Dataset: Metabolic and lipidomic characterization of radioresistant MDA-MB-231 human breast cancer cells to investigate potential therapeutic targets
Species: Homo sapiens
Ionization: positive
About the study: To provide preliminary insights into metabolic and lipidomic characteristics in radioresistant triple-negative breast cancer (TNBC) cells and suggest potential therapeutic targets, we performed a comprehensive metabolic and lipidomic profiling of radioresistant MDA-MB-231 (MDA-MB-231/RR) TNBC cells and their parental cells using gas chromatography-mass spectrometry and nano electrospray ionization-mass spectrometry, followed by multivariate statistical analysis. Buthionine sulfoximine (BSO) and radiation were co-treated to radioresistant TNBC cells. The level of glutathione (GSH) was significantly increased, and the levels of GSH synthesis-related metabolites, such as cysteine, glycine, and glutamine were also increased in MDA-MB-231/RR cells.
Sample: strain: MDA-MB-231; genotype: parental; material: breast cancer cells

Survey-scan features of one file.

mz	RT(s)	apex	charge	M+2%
811.6	106	2.2e4	-	-
897.0	106	1.9e4	-	-
1035.5	106	1.7e4	-	-
1009.4	107	3.1e4	-	-
613.0	107	2.5e4	-	-
607.7	107	1.7e4	-	-
640.3	107	1.6e4	-	-
594.6	107	3.1e4	-	-
704.4	107	2.2e4	-	-
508.8	107	2.1e4	-	-
577.0	107	2.0e4	-	-
577.4	107	1.7e4	-	-
592.1	107	1.7e4	-	-
628.8	107	1.6e4	-	-
720.6	107	3.2e4	-	-
833.1	107	2.5e4	-	-
812.6	107	2.5e4	-	-
608.3	107	2.4e4	-	-
758.0	107	2.2e4	-	-
1029.5	107	2.0e4	-	-
1039.4	107	1.7e4	-	-
758.9	107	3.2e4	-	-
782.5	107	2.7e4	-	-
798.5	107	1.9e4	-	-
1033.0	107	1.9e4	-	-
759.5	107	3.1e4	-	-
780.4	107	1.7e4	-	-
616.2	107	1.7e4	-	-
600.1	107	1.6e4	-	-
1072.8	107	1.6e4	-	-
579.6	107	2.0e4	-	-
719.6	107	2.0e4	-	-
805.4	107	1.9e4	-	-
824.6	107	1.9e4	-	-
626.0	107	1.7e4	-	-
1009.9	107	2.7e4	-	-
1010.1	107	2.1e4	-	-
1059.0	107	1.9e4	1	-
784.1	107	2.3e4	-	-
627.3	107	2.2e4	-	-
593.4	107	2.0e4	-	-
703.5	107	2.0e4	-	-
794.5	107	1.9e4	-	-
1034.5	107	1.9e4	-	-
480.6	107	1.7e4	-	-
611.5	108	2.8e4	-	-
1037.4	108	2.0e4	-	-
810.5	108	2.0e4	-	-
811.4	108	1.9e4	-	-
1027.7	108	1.6e4	-	-
583.0	108	1.6e4	-	-
577.8	108	1.6e4	-	-
782.7	108	2.5e4	-	-
1168.3	108	2.0e4	1	-
805.6	108	2.0e4	-	-
591.4	108	1.9e4	-	-
808.7	108	1.9e4	-	-
693.1	108	1.7e4	-	-
1028.0	108	1.7e4	-	-
770.5	108	1.6e4	-	-
835.1	108	2.1e4	1	-
816.0	108	1.8e4	-	-
1009.5	108	3.1e4	-	-
785.6	108	2.5e4	-	-
628.2	108	1.8e4	-	-
1035.1	108	1.7e4	-	-
768.5	108	2.6e4	-	-
595.9	108	2.1e4	-	-
719.1	108	1.8e4	-	-
1026.4	108	1.7e4	1	-
810.6	108	2.6e4	-	-
748.5	108	2.4e4	-	-
721.5	108	2.3e4	-	-
833.1	108	2.7e4	-	-
808.5	108	2.6e4	-	-
685.9	108	1.7e4	-	-
731.8	108	1.6e4	-	-
625.2	108	2.9e4	-	-
718.2	108	2.2e4	-	-
1009.9	108	2.2e4	-	-
720.1	108	2.1e4	-	-
1039.5	108	2.0e4	-	-
624.6	108	2.0e4	-	-
776.6	108	2.0e4	-	-
842.3	108	1.9e4	-	-
774.5	109	3.2e4	-	-
1013.8	109	2.8e4	1	-
576.4	109	2.4e4	-	-
721.3	109	2.3e4	-	-
824.3	109	2.2e4	-	-
1042.0	109	1.7e4	-	-
680.1	109	1.6e4	-	-
985.4	109	2.5e4	-	-
607.6	109	2.2e4	-	-
798.4	109	1.7e4	-	-
597.0	109	1.6e4	-	-
747.6	109	1.6e4	-	-
833.0	109	1.7e4	-	-
522.5	109	1.6e4	-	-
617.0	109	2.1e4	-	-
777.1	109	1.7e4	-	-
641.7	109	1.6e4	-	-
817.5	109	3.2e4	-	-
1008.8	109	2.5e4	-	-
823.5	109	1.7e4	-	-
984.9	109	1.6e4	-	-
628.3	109	1.6e4	-	-
687.4	109	1.6e4	-	-
630.9	109	1.6e4	-	-
822.5	109	2.0e4	-	-
522.5	109	1.7e4	-	-
772.9	109	1.6e4	-	-
987.4	109	1.6e4	-	-
592.9	109	2.9e4	-	-
1044.3	109	2.2e4	-	-
625.5	109	1.9e4	-	-
826.6	109	1.7e4	1	-
639.2	109	1.6e4	-	-
616.6	109	1.6e4	-	-
830.8	109	1.6e4	-	-
685.0	109	1.6e4	-	-
812.8	109	1.6e4	1	-
579.7	109	2.2e4	-	-
598.9	109	1.7e4	-	-
782.6	110	2.8e4	1	-
790.5	110	2.3e4	-	-
896.3	110	2.1e4	-	-
591.9	110	2.1e4	-	-
806.6	110	1.7e4	-	-
706.6	110	2.6e4	-	-
808.4	110	2.0e4	-	-
809.6	110	2.0e4	-	-
822.4	110	1.9e4	-	-
585.1	110	2.3e4	1	-
632.9	110	1.6e4	-	-
610.6	110	2.7e4	-	-
1168.4	110	2.2e4	-	-
703.3	110	2.0e4	-	-
598.7	110	1.8e4	-	-
646.4	110	1.7e4	-	-
759.2	110	2.6e4	-	-
532.5	110	2.3e4	-	-
825.4	110	2.1e4	1	-
1015.4	110	1.9e4	-	-
684.1	110	1.7e4	-	-
690.4	110	1.7e4	-	-
594.4	110	2.7e4	-	-
719.4	110	2.6e4	-	-
794.5	110	2.2e4	-	-
612.2	110	2.2e4	-	-
641.2	110	2.2e4	-	-
680.3	110	1.7e4	-	-
776.6	110	1.6e4	-	-
719.8	110	2.0e4	-	-
809.9	110	1.8e4	-	-
607.3	110	1.7e4	-	-
1025.5	110	1.6e4	-	-
1040.9	110	1.6e4	-	-
792.2	110	1.6e4	-	-
685.3	110	1.6e4	-	-
766.3	110	1.6e4	-	-
671.5	110	1.6e4	-	-
1027.1	110	1.6e4	-	-
747.6	110	2.6e4	-	-
614.7	110	2.5e4	-	-
614.9	110	2.4e4	-	-
612.5	111	2.0e4	-	-
896.5	111	1.9e4	-	-
704.4	111	1.8e4	-	-
756.6	111	1.7e4	-	-
772.6	111	1.6e4	-	-
820.6	111	2.9e4	-	-
1043.1	111	1.8e4	-	-
1033.9	111	1.7e4	-	-
770.7	111	1.6e4	-	-
780.6	111	1.6e4	-	-
485.0	111	1.6e4	-	-
784.9	111	2.9e4	-	-
817.4	111	2.7e4	-	-
1036.2	111	2.4e4	-	-
831.9	111	2.1e4	-	-
577.6	111	1.7e4	-	-
565.0	111	1.7e4	-	-
638.6	111	1.6e4	-	-
784.2	111	2.8e4	-	-
795.5	111	2.1e4	-	-
622.2	111	1.6e4	-	-
805.4	111	2.6e4	1	-
593.6	111	2.3e4	-	-
809.2	111	2.3e4	-	-
596.2	111	2.3e4	-	-
834.7	111	2.2e4	-	-
815.2	111	1.9e4	-	-
776.8	111	1.7e4	1	-
735.8	111	1.6e4	-	-
832.8	111	2.3e4	-	-
1168.5	111	2.3e4	-	-
796.5	111	2.1e4	-	-
607.0	111	2.1e4	-	-
622.7	111	1.7e4	-	-
763.7	111	1.6e4	-	-
895.3	111	2.2e4	-	-
774.9	111	2.2e4	-	-
730.5	111	1.6e4	-	-
563.2	111	2.6e4	-	-
1035.9	111	1.9e4	-	-
1041.5	111	1.9e4	1	-
627.9	111	1.8e4	-	-
792.5	112	2.1e4	-	-
806.1	112	1.7e4	-	-
686.1	112	1.6e4	-	-
813.5	112	2.1e4	-	-
580.3	112	1.7e4	-	-
578.9	112	3.0e4	-	-
1014.2	112	2.5e4	-	-
744.5	112	1.8e4	-	-
609.5	112	2.8e4	-	-
590.8	112	2.5e4	-	-
706.5	112	2.3e4	-	-
1042.5	112	2.2e4	-	-
735.5	112	2.0e4	-	-
894.8	112	2.0e4	-	-
794.7	112	1.9e4	-	-
795.7	112	1.9e4	-	-
757.8	112	1.6e4	-	-
748.5	112	2.0e4	-	-
986.3	112	2.0e4	-	-
679.8	112	1.6e4	-	-
840.6	112	1.6e4	-	-
774.7	112	2.4e4	1	-
1069.0	112	1.7e4	-	-
609.2	112	3.0e4	-	-
563.1	112	2.6e4	-	-
824.4	112	1.9e4	-	-
719.9	112	1.9e4	-	-
677.1	112	1.7e4	-	-
733.5	112	3.2e4	-	-
608.4	112	2.9e4	-	-
1009.5	112	2.5e4	-	-
1015.3	112	1.7e4	-	-
921.9	112	1.7e4	-	-
821.2	113	2.2e4	-	-
895.4	113	2.0e4	-	-
826.2	113	1.8e4	-	-
577.5	113	1.8e4	-	-
1043.9	113	1.7e4	-	-
830.3	113	1.6e4	-	-
808.5	113	2.7e4	-	-
579.0	113	2.4e4	-	-
706.3	113	2.0e4	-	-
774.5	113	1.9e4	-	-
836.9	113	1.8e4	-	-
1008.6	113	1.8e4	-	-
769.5	113	1.7e4	-	-
766.5	113	1.7e4	-	-
780.7	113	1.6e4	-	-
628.1	113	1.6e4	-	-
480.6	113	1.6e4	-	-
746.8	113	2.4e4	-	-
641.0	113	2.2e4	-	-
1056.0	113	1.7e4	-	-
623.8	113	1.7e4	-	-
769.6	113	1.6e4	-	-
985.3	113	2.2e4	-	-
703.5	113	2.1e4	-	-
796.7	113	2.1e4	-	-
811.4	113	2.0e4	-	-
833.4	113	1.9e4	-	-
1034.9	113	1.9e4	-	-
562.7	113	1.8e4	-	-
812.4	113	1.7e4	-	-
798.1	113	1.7e4	-	-
1070.6	113	1.6e4	-	-
758.2	113	3.1e4	-	-
532.2	113	2.9e4	-	-
810.4	113	2.1e4	-	-
822.7	113	1.7e4	-	-
734.5	113	3.1e4	-	-
806.3	113	1.9e4	-	-
932.2	113	1.9e4	-	-
750.5	113	1.7e4	-	-
577.1	113	2.0e4	-	-
1035.6	113	2.0e4	-	-
1057.4	113	1.7e4	-	-
1059.9	113	1.6e4	-	-
704.5	114	2.4e4	-	-
532.3	114	2.3e4	-	-
772.5	114	1.8e4	-	-
576.6	114	2.3e4	-	-
749.6	114	2.1e4	-	-
1037.5	114	2.0e4	-	-
1169.3	114	1.7e4	-	-
756.8	114	1.7e4	-	-
1086.0	114	1.6e4	-	-
718.5	114	2.7e4	-	-
580.1	114	2.0e4	-	-
608.7	114	2.9e4	-	-
633.0	114	2.0e4	-	-
684.1	114	1.7e4	-	-
1033.5	114	1.6e4	-	-
1039.5	114	1.6e4	-	-
775.3	114	2.4e4	-	-
837.3	114	2.1e4	-	-
834.3	114	2.1e4	-	-
1169.4	114	1.7e4	-	-
643.0	114	1.7e4	-	-
845.1	114	1.6e4	-	-
813.0	114	1.6e4	-	-
759.1	114	2.3e4	-	-
768.7	114	1.9e4	-	-
833.2	114	1.9e4	-	-
631.0	114	1.8e4	1	-
537.1	114	1.8e4	-	-
813.9	114	1.8e4	-	-
823.7	114	1.7e4	-	-
791.1	114	1.7e4	-	-
677.1	114	1.7e4	-	-
789.8	114	2.1e4	1	-
1069.7	114	1.7e4	-	-
768.5	115	2.7e4	-	-
613.0	115	1.8e4	-	-
770.4	115	1.7e4	-	-
626.6	115	1.7e4	-	-
783.7	115	2.5e4	-	-
1007.7	115	2.4e4	-	-
776.2	115	2.0e4	-	-
718.9	115	1.8e4	-	-
985.8	115	1.6e4	-	-
1014.3	115	2.8e4	1	-
828.7	115	1.6e4	-	-
1033.7	115	1.6e4	-	-
703.5	115	2.2e4	-	-
896.4	115	1.7e4	-	-
984.2	115	1.6e4	-	-
610.1	115	3.1e4	-	-
612.9	115	2.2e4	-	-
815.2	115	2.9e4	-	-
625.0	115	2.1e4	-	-
585.2	115	2.1e4	-	-
831.5	115	1.8e4	-	-
1071.5	115	1.7e4	-	-
768.2	115	1.7e4	-	-
600.6	115	1.6e4	-	-
679.7	115	1.6e4	-	-
820.9	115	2.5e4	-	-
704.4	115	2.5e4	-	-
748.6	115	2.1e4	-	-
721.5	115	1.8e4	1	-
841.1	115	1.8e4	-	-
624.2	115	1.6e4	-	-
609.5	115	2.1e4	-	-
1073.4	115	1.6e4	-	-
834.6	116	1.9e4	-	-
812.6	116	1.9e4	-	-
647.3	116	1.6e4	-	-
579.3	116	2.1e4	-	-
625.9	116	2.0e4	-	-
780.5	116	1.9e4	-	-
799.6	116	1.8e4	-	-
593.3	116	2.6e4	-	-
809.5	116	2.1e4	-	-
680.2	116	1.6e4	-	-
817.5	116	2.9e4	-	-
626.6	116	2.3e4	1	-
790.5	116	2.1e4	-	-
718.8	116	1.8e4	-	-
792.5	116	1.8e4	-	-
1072.0	116	1.8e4	1	-
1168.7	116	1.7e4	-	-
783.2	116	1.6e4	-	-
1039.1	116	1.6e4	-	-
775.1	116	2.2e4	-	-
836.0	116	1.9e4	-	-
1041.5	116	1.7e4	-	-
1019.0	116	1.6e4	-	-
811.6	116	1.6e4	-	-
716.6	116	1.6e4	-	-
1169.1	116	1.6e4	-	-
608.6	116	3.0e4	-	-
815.7	116	2.1e4	-	-
798.2	116	2.0e4	-	-
772.8	116	1.9e4	-	-
591.6	116	1.7e4	-	-
811.9	116	1.7e4	-	-
608.9	116	2.9e4	-	-
1028.0	116	1.9e4	-	-
1034.9	116	1.8e4	-	-
564.3	116	1.8e4	-	-
1072.6	116	1.7e4	-	-
833.4	116	1.7e4	-	-
719.8	116	2.3e4	-	-
816.5	116	2.2e4	-	-
719.6	116	2.0e4	-	-
595.8	116	1.7e4	-	-
718.8	116	1.6e4	-	-
1037.2	116	1.6e4	-	-
615.0	117	2.6e4	-	-
782.5	117	3.1e4	-	-
762.8	117	2.3e4	-	-
822.4	117	2.1e4	-	-
